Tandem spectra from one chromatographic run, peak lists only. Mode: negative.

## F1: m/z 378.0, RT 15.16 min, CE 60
**WEAK, up to 10%** 66.0 / 77.2 / 77.2 / 86.3 / 93.4 / 101.4 / 101.4 / 105.7 / 145.9 / 146.0 / 169.0 / 190.7 / 373.7
**MEDIUM, 10 to 40%** 77.2 / 79.0 / 93.4 / 93.4 / 105.0 / 105.7 / 115.3 / 115.3 / 115.4 / 146.0 / 311.2
**STRONG, over 40%** 175.0 / 378.2

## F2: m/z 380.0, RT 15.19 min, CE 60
**WEAK, up to 10%** 66.0 / 77.2 / 86.4 / 93.4 / 101.4 / 105.7 / 145.9 / 146.0 / 190.7 / 373.7
**MEDIUM, 10 to 40%** 77.2 / 77.2 / 79.0 / 93.4 / 93.4 / 101.4 / 105.7 / 115.3 / 115.3 / 115.4 / 146.0 / 245.0 / 311.2
**STRONG, over 40%** 175.0 / 378.2

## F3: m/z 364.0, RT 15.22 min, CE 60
**MEDIUM, 10 to 40%** 66.0 / 77.2 / 77.2 / 93.4 / 93.4 / 100.0 / 101.4 / 101.4 / 103.0 / 105.7 / 105.7 / 115.3 / 115.3 / 115.3 / 115.4 / 146.0 / 146.0 / 146.0 / 146.0 / 146.0 / 164.9 / 166.9 / 245.0
**STRONG, over 40%** 92.9 / 159.0 / 307.1 / 349.2 / 364.2

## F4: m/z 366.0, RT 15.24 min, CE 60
**MEDIUM, 10 to 40%** 77.2 / 77.2 / 77.2 / 79.0 / 93.4 / 93.4 / 93.4 / 94.9 / 101.4 / 101.4 / 105.7 / 105.7 / 115.3 / 115.3 / 115.4 / 146.0 / 146.0
**STRONG, over 40%** 92.9 / 103.0 / 115.3 / 307.1 / 349.2 / 364.2 / 366.2

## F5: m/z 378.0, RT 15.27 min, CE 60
**WEAK, up to 10%** 66.0 / 77.2 / 77.2 / 77.2 / 93.4 / 100.0 / 101.4 / 101.4 / 105.7 / 108.0 / 115.3 / 115.3 / 115.4 / 146.0 / 146.0
**MEDIUM, 10 to 40%** 93.4 / 105.0 / 105.7 / 115.4 / 146.0 / 169.0 / 311.2
**STRONG, over 40%** 79.0 / 175.0 / 378.2

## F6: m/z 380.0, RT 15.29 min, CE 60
**WEAK, up to 10%** 66.0 / 77.2 / 77.2 / 93.4 / 93.4 / 93.5 / 101.4 / 101.4 / 105.7 / 115.3 / 115.4 / 115.4 / 115.4 / 146.0 / 146.0 / 146.0 / 233.1 / 373.7 / 380.3
**MEDIUM, 10 to 40%** 79.0 / 105.7 / 115.4 / 245.0 / 311.2
**STRONG, over 40%** 175.0 / 378.2

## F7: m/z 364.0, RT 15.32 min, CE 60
**MEDIUM, 10 to 40%** 66.0 / 77.2 / 77.2 / 79.0 / 92.9 / 93.4 / 93.4 / 93.5 / 100.0 / 101.4 / 103.0 / 105.7 / 105.7 / 115.3 / 115.4 / 115.4 / 115.4 / 146.0 / 146.0 / 146.0 / 164.9 / 245.0
**STRONG, over 40%** 159.0 / 307.1 / 349.2 / 364.2

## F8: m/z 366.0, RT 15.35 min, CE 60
**MEDIUM, 10 to 40%** 66.0 / 77.2 / 77.2 / 77.2 / 77.2 / 79.0 / 93.4 / 93.4 / 93.4 / 94.9 / 101.4 / 105.7 / 115.3 / 115.3 / 115.4 / 115.4 / 115.4 / 146.0 / 146.0 / 146.0 / 190.7 / 228.9
**STRONG, over 40%** 92.9 / 103.0 / 307.1 / 349.2 / 364.2 / 366.2

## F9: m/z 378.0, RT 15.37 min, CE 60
**WEAK, up to 10%** 66.0 / 77.2 / 77.2 / 77.2 / 93.4 / 93.4 / 93.4 / 101.4 / 115.3 / 115.4 / 146.0 / 146.0 / 190.7 / 373.7
**MEDIUM, 10 to 40%** 79.0 / 105.0 / 105.7 / 115.3 / 146.0 / 169.0 / 311.2
**STRONG, over 40%** 175.0 / 378.2

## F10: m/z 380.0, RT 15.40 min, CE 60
**WEAK, up to 10%** 66.0 / 77.2 / 77.2 / 77.2 / 93.4 / 93.4 / 100.0 / 101.4 / 115.3 / 115.3 / 115.4 / 146.0 / 373.7 / 380.3
**MEDIUM, 10 to 40%** 79.0 / 105.7 / 115.3 / 146.0 / 245.0 / 311.2
**STRONG, over 40%** 175.0 / 378.2

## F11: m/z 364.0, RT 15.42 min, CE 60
**MEDIUM, 10 to 40%** 66.0 / 77.2 / 77.2 / 79.0 / 93.4 / 93.4 / 93.4 / 101.4 / 103.0 / 105.7 / 105.7 / 115.3 / 115.3 / 115.4 / 115.4 / 115.4 / 146.0 / 146.0 / 146.0 / 164.9
**STRONG, over 40%** 92.9 / 159.0 / 307.1 / 349.2 / 364.2

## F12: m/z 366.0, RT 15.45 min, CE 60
**MEDIUM, 10 to 40%** 66.0 / 77.2 / 77.2 / 79.0 / 93.4 / 93.4 / 93.4 / 94.9 / 101.4 / 105.7 / 105.7 / 115.3 / 115.3 / 115.4 / 115.4 / 146.0 / 146.0 / 146.0
**STRONG, over 40%** 92.9 / 103.0 / 307.1 / 349.2 / 364.2 / 366.2

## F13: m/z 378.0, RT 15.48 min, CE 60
**WEAK, up to 10%** 66.0 / 77.2 / 93.4 / 93.4 / 101.4 / 101.4 / 105.7 / 105.7 / 115.3 / 146.0 / 146.0 / 169.0 / 190.7 / 311.2 / 373.7
**MEDIUM, 10 to 40%** 77.2 / 77.2 / 79.0 / 93.4 / 105.0 / 105.7 / 115.3 / 115.3 / 115.4 / 146.0
**STRONG, over 40%** 175.0 / 378.2

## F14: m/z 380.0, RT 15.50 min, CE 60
**WEAK, up to 10%** 66.0 / 77.2 / 86.4 / 93.4 / 100.0 / 101.4 / 101.4 / 105.7 / 115.3 / 146.0 / 146.0 / 190.7 / 233.1 / 373.7 / 380.3
**MEDIUM, 10 to 40%** 77.2 / 77.2 / 79.0 / 93.4 / 105.7 / 115.3 / 115.4 / 146.0 / 245.0 / 311.2
**STRONG, over 40%** 175.0 / 378.2

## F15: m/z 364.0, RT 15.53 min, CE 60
**MEDIUM, 10 to 40%** 66.0 / 77.2 / 93.4 / 100.0 / 101.4 / 101.4 / 105.7 / 105.7 / 105.7 / 115.3 / 115.3 / 115.3 / 115.4 / 115.4 / 146.0 / 146.0 / 146.0 / 164.9 / 166.9 / 245.0
**STRONG, over 40%** 92.9 / 103.0 / 159.0 / 307.1 / 349.2 / 364.2

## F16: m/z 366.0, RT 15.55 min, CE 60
**MEDIUM, 10 to 40%** 66.0 / 77.2 / 77.2 / 77.2 / 79.0 / 93.4 / 93.4 / 93.4 / 94.9 / 101.4 / 101.4 / 103.0 / 105.7 / 105.7 / 115.3 / 115.3 / 115.4 / 146.0 / 190.7 / 228.9
**STRONG, over 40%** 92.9 / 146.0 / 307.1 / 349.2 / 364.2 / 366.2

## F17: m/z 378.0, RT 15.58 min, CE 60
**WEAK, up to 10%** 66.0 / 77.2 / 77.2 / 77.2 / 93.4 / 93.4 / 93.4 / 100.0 / 101.4 / 115.3 / 115.4 / 115.4 / 146.0 / 169.0 / 190.7 / 373.7
**MEDIUM, 10 to 40%** 79.0 / 105.0 / 105.7 / 115.3 / 146.0 / 311.2
**STRONG, over 40%** 175.0 / 378.2

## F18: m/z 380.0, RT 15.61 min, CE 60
**WEAK, up to 10%** 77.2 / 77.2 / 86.4 / 93.4 / 93.5 / 101.4 / 101.4 / 115.3 / 146.0 / 190.7 / 373.7 / 380.3
**MEDIUM, 10 to 40%** 77.2 / 79.0 / 93.4 / 101.4 / 105.7 / 115.4 / 115.4 / 146.0 / 245.0 / 311.2
**STRONG, over 40%** 175.0 / 378.2

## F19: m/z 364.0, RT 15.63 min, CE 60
**MEDIUM, 10 to 40%** 77.2 / 77.2 / 77.2 / 93.4 / 93.4 / 93.4 / 100.0 / 101.4 / 101.4 / 115.3 / 115.4 / 146.0 / 146.0 / 146.0 / 164.9 / 190.7
**STRONG, over 40%** 92.9 / 103.0 / 105.7 / 115.3 / 159.0 / 307.1 / 349.2 / 364.2

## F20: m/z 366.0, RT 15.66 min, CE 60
**MEDIUM, 10 to 40%** 66.0 / 77.2 / 77.2 / 79.0 / 92.9 / 93.4 / 93.4 / 94.9 / 101.4 / 101.4 / 105.7 / 105.7 / 105.7 / 115.3 / 115.3 / 115.4 / 146.0 / 146.0 / 238.9
**STRONG, over 40%** 103.0 / 307.1 / 349.2 / 364.2 / 366.2

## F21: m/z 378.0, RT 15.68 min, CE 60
**WEAK, up to 10%** 77.2 / 77.2 / 93.4 / 93.4 / 93.4 / 93.4 / 101.4 / 105.7 / 105.7 / 115.3 / 115.3 / 115.4 / 146.0 / 146.0 / 169.0 / 373.7
**MEDIUM, 10 to 40%** 79.0 / 105.0 / 105.7 / 115.3 / 146.0 / 311.2
**STRONG, over 40%** 175.0 / 378.2

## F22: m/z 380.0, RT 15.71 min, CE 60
**WEAK, up to 10%** 77.2 / 93.4 / 93.4 / 115.4 / 233.1 / 373.7
**MEDIUM, 10 to 40%** 79.0 / 105.7 / 115.3 / 146.0 / 245.0 / 311.2
**STRONG, over 40%** 175.0 / 378.2

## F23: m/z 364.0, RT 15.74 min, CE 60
**MEDIUM, 10 to 40%** 66.0 / 77.2 / 77.2 / 77.2 / 79.0 / 93.4 / 93.4 / 93.4 / 101.4 / 101.4 / 103.0 / 105.7 / 105.7 / 105.7 / 115.3 / 115.3 / 115.4 / 146.0 / 146.0 / 164.9 / 245.0
**STRONG, over 40%** 92.9 / 159.0 / 307.1 / 349.2 / 364.2

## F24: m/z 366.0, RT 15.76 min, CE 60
**MEDIUM, 10 to 40%** 66.0 / 77.2 / 77.2 / 79.0 / 92.9 / 93.4 / 93.4 / 93.4 / 94.9 / 101.4 / 103.0 / 105.7 / 105.7 / 115.3 / 115.3 / 115.3 / 115.4 / 145.9 / 146.0 / 146.0
**STRONG, over 40%** 307.1 / 349.2 / 364.2 / 366.2

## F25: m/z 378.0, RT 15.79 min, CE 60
**WEAK, up to 10%** 66.0 / 77.2 / 77.2 / 77.2 / 93.4 / 93.4 / 93.4 / 101.4 / 105.0 / 105.7 / 108.0 / 115.3 / 115.4 / 145.9 / 146.0 / 169.0 / 373.7
**MEDIUM, 10 to 40%** 79.0 / 105.7 / 115.3 / 146.0 / 311.2
**STRONG, over 40%** 175.0 / 378.2

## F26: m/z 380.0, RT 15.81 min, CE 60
**WEAK, up to 10%** 66.0 / 77.2 / 77.2 / 93.4 / 93.4 / 101.4 / 101.4 / 105.7 / 115.3 / 115.3 / 145.9 / 190.7 / 373.7
**MEDIUM, 10 to 40%** 77.2 / 79.0 / 93.4 / 105.7 / 115.3 / 115.4 / 146.0 / 245.0 / 311.2
**STRONG, over 40%** 175.0 / 378.2

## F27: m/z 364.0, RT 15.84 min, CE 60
**MEDIUM, 10 to 40%** 66.0 / 77.2 / 77.2 / 77.2 / 79.0 / 93.4 / 93.4 / 93.4 / 101.4 / 103.0 / 105.7 / 115.3 / 115.3 / 115.4 / 146.0 / 146.0 / 166.9 / 190.7 / 245.0
**STRONG, over 40%** 92.9 / 105.7 / 115.3 / 146.0 / 159.0 / 164.9 / 307.1 / 349.2 / 364.2

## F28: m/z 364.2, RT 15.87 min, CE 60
**MEDIUM, 10 to 40%** 66.0 / 77.2 / 77.2 / 93.4 / 93.4 / 93.4 / 101.4 / 115.3 / 115.4 / 115.4 / 146.0 / 146.0
**STRONG, over 40%** 79.0 / 92.9 / 94.9 / 103.0 / 105.7 / 115.3 / 146.0 / 307.1 / 349.2 / 364.2

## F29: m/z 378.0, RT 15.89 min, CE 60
**WEAK, up to 10%** 66.0 / 77.2 / 77.2 / 77.2 / 77.2 / 86.4 / 93.4 / 93.4 / 101.4 / 101.4 / 105.0 / 105.7 / 115.3 / 115.3 / 115.4 / 146.0 / 147.0 / 169.0 / 181.9 / 311.2 / 373.7
**MEDIUM, 10 to 40%** 79.0 / 115.3 / 146.0
**STRONG, over 40%** 175.0 / 378.2

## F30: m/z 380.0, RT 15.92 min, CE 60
**WEAK, up to 10%** 66.0 / 77.2 / 77.2 / 77.2 / 93.4 / 93.4 / 93.4 / 101.4 / 101.4 / 105.7 / 105.7 / 105.7 / 115.3 / 115.3 / 115.4 / 146.0 / 190.7 / 242.9 / 245.0 / 373.7 / 380.3
**MEDIUM, 10 to 40%** 79.0 / 115.3 / 146.0
**STRONG, over 40%** 175.0 / 378.2

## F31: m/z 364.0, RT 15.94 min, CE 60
**MEDIUM, 10 to 40%** 66.0 / 77.2 / 77.2 / 92.9 / 93.4 / 93.4 / 93.4 / 101.4 / 103.0 / 115.3 / 115.3 / 115.4 / 146.0 / 146.0 / 349.2
**STRONG, over 40%** 105.7 / 115.3 / 146.0 / 159.0 / 164.9 / 166.9 / 307.1 / 364.2

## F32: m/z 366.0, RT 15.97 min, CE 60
**MEDIUM, 10 to 40%** 77.2 / 77.2 / 77.2 / 86.4 / 92.9 / 93.4 / 93.4 / 101.4 / 101.4 / 103.0 / 115.3 / 145.9 / 146.0 / 160.8 / 162.8 / 166.9 / 190.7
**STRONG, over 40%** 79.0 / 93.4 / 105.7 / 115.3 / 115.4 / 146.0 / 307.1 / 349.2 / 364.2 / 366.2

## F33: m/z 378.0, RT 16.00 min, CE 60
**WEAK, up to 10%** 66.0 / 77.2 / 77.2 / 93.4 / 93.4 / 93.4 / 93.4 / 100.0 / 101.4 / 101.4 / 105.7 / 105.7 / 105.7 / 115.3 / 115.3 / 115.3 / 115.4 / 132.9 / 146.0 / 146.0 / 172.9 / 181.9 / 242.9 / 373.7
**MEDIUM, 10 to 40%** 79.0
**STRONG, over 40%** 175.0 / 378.2

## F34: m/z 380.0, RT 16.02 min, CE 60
**WEAK, up to 10%** 66.0 / 77.2 / 77.2 / 77.2 / 93.4 / 93.4 / 93.4 / 101.4 / 101.4 / 105.7 / 105.7 / 115.3 / 115.4 / 134.9 / 146.0 / 146.0 / 190.7 / 245.0 / 373.7
**MEDIUM, 10 to 40%** 79.0 / 115.3 / 378.2
**STRONG, over 40%** 175.0

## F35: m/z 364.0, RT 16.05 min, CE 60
**MEDIUM, 10 to 40%** 66.0 / 77.2 / 77.2 / 77.2 / 92.9 / 93.4 / 93.4 / 93.4 / 101.4 / 105.7 / 105.7 / 115.3 / 115.4 / 135.9 / 146.0 / 146.0 / 160.8 / 166.9 / 167.8 / 349.2
**STRONG, over 40%** 115.3 / 146.0 / 159.0 / 164.9 / 307.1 / 364.2

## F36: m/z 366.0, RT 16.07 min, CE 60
**MEDIUM, 10 to 40%** 86.4 / 92.9 / 94.9 / 100.0 / 146.0 / 160.8
**STRONG, over 40%** 77.2 / 77.2 / 77.2 / 93.4 / 93.4 / 93.4 / 101.4 / 101.4 / 105.7 / 105.7 / 105.7 / 115.3 / 115.3 / 115.4 / 146.0 / 146.0 / 166.9 / 167.8 / 307.1 / 349.2 / 364.2 / 366.2

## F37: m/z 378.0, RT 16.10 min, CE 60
**WEAK, up to 10%** 66.0 / 77.2 / 77.2 / 79.0 / 93.4 / 93.4 / 93.4 / 100.0 / 105.7 / 105.7 / 105.7 / 105.7 / 115.3 / 115.3 / 115.4 / 115.4 / 132.9 / 146.0 / 146.0 / 164.9 / 169.0 / 181.9 / 190.7 / 373.7
**MEDIUM, 10 to 40%** 105.7 / 146.0 / 378.2
**STRONG, over 40%** 175.0

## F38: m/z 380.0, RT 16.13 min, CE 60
**WEAK, up to 10%** 66.0 / 77.2 / 77.2 / 77.2 / 86.4 / 93.4 / 93.4 / 93.4 / 100.0 / 101.4 / 101.4 / 105.7 / 105.7 / 146.0 / 146.0 / 147.0 / 190.7 / 373.7
**MEDIUM, 10 to 40%** 105.7 / 115.3 / 115.3 / 115.4 / 146.0 / 378.2
**STRONG, over 40%** 175.0

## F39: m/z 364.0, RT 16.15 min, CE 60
**MEDIUM, 10 to 40%** 66.0 / 77.2 / 77.2 / 93.4 / 93.4 / 93.4 / 101.4 / 101.4 / 101.4 / 105.7 / 105.7 / 105.7 / 115.3 / 115.3 / 115.4 / 115.4 / 135.9 / 146.0 / 146.0 / 146.0 / 159.0 / 160.8 / 166.9 / 169.8 / 190.7 / 307.1 / 349.2
**STRONG, over 40%** 164.9

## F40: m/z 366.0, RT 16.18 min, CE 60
**MEDIUM, 10 to 40%** 77.2 / 93.4 / 100.0 / 101.4 / 146.0 / 146.0 / 175.0
**STRONG, over 40%** 66.0 / 77.2 / 77.2 / 93.4 / 93.4 / 105.7 / 105.7 / 105.7 / 115.3 / 115.4 / 115.4 / 115.4 / 146.0 / 146.0 / 146.0 / 160.8 / 162.8 / 166.9 / 167.8 / 307.1 / 349.2

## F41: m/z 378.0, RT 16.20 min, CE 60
**WEAK, up to 10%** 66.0 / 77.2 / 77.2 / 77.2 / 86.4 / 93.4 / 93.5 / 100.0 / 101.4 / 101.4 / 105.7 / 105.7 / 132.9 / 146.0 / 146.0 / 164.9 / 181.9 / 190.7 / 373.8 / 376.0
**MEDIUM, 10 to 40%** 93.4 / 105.7 / 115.3 / 115.4 / 115.4 / 146.0 / 169.0
**STRONG, over 40%** 175.0

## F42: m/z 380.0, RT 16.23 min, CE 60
**WEAK, up to 10%** 66.0 / 77.2 / 100.0 / 101.4 / 108.0 / 242.9 / 373.7 / 378.2
**MEDIUM, 10 to 40%** 93.4 / 105.7 / 115.3 / 115.4 / 146.0
**STRONG, over 40%** 175.0

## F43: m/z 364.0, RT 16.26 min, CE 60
**MEDIUM, 10 to 40%** 66.0 / 77.2 / 77.2 / 77.2 / 93.4 / 96.9 / 100.0 / 101.4 / 101.4 / 105.7 / 105.7 / 115.3 / 115.4 / 135.9 / 146.0 / 146.0 / 160.8 / 166.9 / 190.7 / 349.2
**STRONG, over 40%** 93.4 / 105.7 / 115.3 / 146.0 / 159.0 / 164.9 / 307.1

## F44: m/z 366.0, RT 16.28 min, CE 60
**MEDIUM, 10 to 40%** 93.5 / 167.8 / 175.0
**STRONG, over 40%** 66.0 / 77.2 / 93.4 / 93.4 / 100.0 / 101.4 / 105.7 / 105.7 / 108.0 / 115.3 / 115.3 / 115.4 / 115.4 / 115.4 / 146.0 / 146.0 / 146.0 / 146.0 / 160.8 / 162.8 / 166.9 / 307.1 / 349.2

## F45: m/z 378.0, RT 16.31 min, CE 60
**WEAK, up to 10%** 66.0 / 77.2 / 93.4 / 96.9 / 100.0 / 101.4 / 108.0 / 132.9 / 146.0 / 164.9 / 373.8
**MEDIUM, 10 to 40%** 105.7 / 115.4 / 146.0 / 169.0
**STRONG, over 40%** 175.0

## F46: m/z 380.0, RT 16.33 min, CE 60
**WEAK, up to 10%** 66.0 / 96.9 / 100.0 / 101.4 / 108.0 / 190.7 / 373.7
**MEDIUM, 10 to 40%** 77.2 / 93.4 / 101.4 / 105.7 / 115.4 / 146.0
**STRONG, over 40%** 175.0

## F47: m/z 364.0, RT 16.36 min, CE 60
**MEDIUM, 10 to 40%** 66.0 / 77.2 / 77.2 / 77.2 / 77.2 / 86.4 / 93.4 / 93.4 / 93.4 / 101.4 / 108.0 / 115.3 / 115.3 / 115.4 / 115.4 / 135.9 / 146.0 / 146.0 / 190.7 / 307.1 / 349.2
**STRONG, over 40%** 105.7 / 115.3 / 146.0 / 159.0 / 164.9 / 166.9

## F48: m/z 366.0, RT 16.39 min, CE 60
**MEDIUM, 10 to 40%** 66.0 / 96.9 / 100.0 / 166.9
**STRONG, over 40%** 77.2 / 93.4 / 101.4 / 105.7 / 115.4 / 146.0 / 175.0 / 190.7 / 307.1 / 349.2

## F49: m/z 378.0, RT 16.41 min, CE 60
**WEAK, up to 10%** 66.0 / 77.2 / 93.4 / 101.4 / 105.7 / 106.1 / 108.0 / 115.4 / 181.9 / 373.7
**MEDIUM, 10 to 40%** 115.3 / 146.0 / 169.0
**STRONG, over 40%** 175.0

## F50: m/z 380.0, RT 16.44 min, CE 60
**WEAK, up to 10%** 66.0 / 86.3 / 100.0 / 108.0 / 373.7
**MEDIUM, 10 to 40%** 77.2 / 93.4 / 101.4 / 101.4 / 105.7 / 115.3 / 146.0
**STRONG, over 40%** 175.0

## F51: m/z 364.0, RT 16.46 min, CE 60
**MEDIUM, 10 to 40%** 66.0 / 77.2 / 77.2 / 77.2 / 77.2 / 93.4 / 93.4 / 93.4 / 100.0 / 101.4 / 105.7 / 105.7 / 108.0 / 115.3 / 115.3 / 115.3 / 115.3 / 115.4 / 115.4 / 135.9 / 146.0 / 146.0 / 166.9 / 307.1 / 349.2
**STRONG, over 40%** 159.0 / 164.9

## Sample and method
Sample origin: Homo sapiens
Acquired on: Thermo Scientific LTQ Orbitrap XL
Method: S1P LC-MS/MS
Run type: standard
Material: S1P or free fatty acid standard solution
Dataset: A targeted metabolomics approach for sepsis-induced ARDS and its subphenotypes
